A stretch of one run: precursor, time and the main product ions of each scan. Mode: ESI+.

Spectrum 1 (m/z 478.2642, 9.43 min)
98.985:999 155.070:396 196.848:56 200.240:331 201.242:90 202.247:53 312.904:59 433.214:274 434.215:87 435.221:81 478.269:77

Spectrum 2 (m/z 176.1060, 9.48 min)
82.053:382 93.045:120 94.053:134 95.061:315 110.072:142 122.071:131 134.071:586 135.067:267 135.079:999 136.074:162 136.087:298 137.082:147 161.082:119 176.106:674

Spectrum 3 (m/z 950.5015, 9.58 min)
87.045:38 89.060:114 91.059:47 95.017:84 103.076:999 104.080:66 133.086:87 147.049:75 147.102:193 195.053:21 225.046:58 227.024:23 299.066:49

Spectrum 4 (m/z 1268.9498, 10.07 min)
81.071:41 83.087:30 89.060:45 95.086:43 97.103:32 103.076:128 109.101:25 133.088:22 147.104:35 309.279:999 310.282:193 353.311:24

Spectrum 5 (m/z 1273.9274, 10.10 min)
89.061:111 95.017:26 103.076:999 104.079:31 133.087:30 143.100:26 147.103:161 196.047:27 275.283:26 307.295:28 809.395:38 991.661:38 1273.911:764

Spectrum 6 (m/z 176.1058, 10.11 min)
82.053:347 93.045:101 94.053:163 95.061:269 108.069:97 122.071:81 134.071:601 135.067:148 135.079:999 136.074:95 136.086:201 137.082:79 161.082:103 176.106:570

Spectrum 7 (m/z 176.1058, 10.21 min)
82.053:378 93.045:81 94.053:139 95.061:257 108.068:90 120.056:70 122.071:78 134.071:524 135.079:999 136.074:72 136.086:160 153.090:70 161.082:103 176.106:703

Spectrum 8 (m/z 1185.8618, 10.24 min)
89.061:63 95.017:42 103.076:999 104.080:26 133.087:41 147.102:226 177.113:25 225.044:26 310.284:25 391.920:27 443.195:27 447.356:25 1163.656:30 1185.858:996

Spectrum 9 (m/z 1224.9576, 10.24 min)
81.071:28 83.087:42 89.061:47 95.086:42 97.103:28 103.076:183 109.103:24 133.087:22 147.104:52 309.229:30 309.278:999 310.282:219

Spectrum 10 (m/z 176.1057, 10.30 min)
82.053:409 93.045:94 94.053:159 95.061:303 108.069:104 120.056:99 122.071:83 134.071:590 135.079:999 136.074:91 136.086:188 137.082:83 161.082:117 176.106:646

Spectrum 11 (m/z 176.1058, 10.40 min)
82.053:314 93.045:95 94.053:168 95.061:240 108.069:109 120.056:73 134.071:559 135.079:999 136.074:76 136.086:153 137.082:63 153.090:68 161.082:100 176.106:599

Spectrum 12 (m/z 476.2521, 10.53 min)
111.045:21 130.160:41 155.070:293 173.083:74 200.237:999 201.241:224 217.110:54 433.205:249 434.219:55

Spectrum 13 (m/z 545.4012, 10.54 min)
85.077:34 114.104:27 200.211:29 200.237:999 201.241:172 270.315:178 271.323:28

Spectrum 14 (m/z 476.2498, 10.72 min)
85.077:23 111.046:51 130.160:20 155.070:357 173.081:85 200.237:999 201.241:204 217.110:54 389.185:31 433.207:246 434.219:58

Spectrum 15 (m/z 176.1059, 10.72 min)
82.053:355 93.045:110 94.053:177 95.061:275 108.069:107 122.071:93 134.071:615 135.067:138 135.079:999 136.074:108 136.086:208 137.082:90 161.082:107 176.106:573

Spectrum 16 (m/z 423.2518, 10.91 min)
116.972:440 158.997:253 173.011:450 174.990:805 177.008:525 189.006:852 191.004:226 203.025:313 341.198:299 359.209:999 360.213:280 361.206:326 377.220:770 395.238:233

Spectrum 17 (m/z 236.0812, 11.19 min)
113.964:74 155.070:203 155.977:79 163.028:83 169.933:188 183.912:177 201.923:262 203.938:219 213.923:999 214.089:68 214.923:81 219.933:84 231.933:163 236.080:263

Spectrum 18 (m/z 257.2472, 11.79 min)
87.045:155 140.068:292 155.071:303 180.888:255 195.877:131 197.891:743 213.886:386 215.095:148 215.901:800 234.955:152 241.881:290 252.850:70 253.856:125 253.885:999

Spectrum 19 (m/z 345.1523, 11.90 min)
111.046:33 118.155:37 155.072:180 165.072:32 173.083:75 217.109:48 230.810:39 234.820:33 266.876:36 294.871:51 322.863:224 323.869:42 345.152:999

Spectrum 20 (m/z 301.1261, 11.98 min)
84.961:33 106.992:26 165.001:26 213.909:38 224.902:119 251.889:153 254.851:59 256.853:37 257.797:33 267.899:42 278.878:34 301.126:999

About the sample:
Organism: Homo sapiens
Mass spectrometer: Q Exactive
Preparation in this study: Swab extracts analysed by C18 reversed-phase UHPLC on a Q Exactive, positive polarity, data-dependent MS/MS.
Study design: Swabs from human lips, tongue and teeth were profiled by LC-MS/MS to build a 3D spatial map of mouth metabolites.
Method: C18 RP-UHPLC, Q Exactive, positive mode
Material: mouth swab
Dataset: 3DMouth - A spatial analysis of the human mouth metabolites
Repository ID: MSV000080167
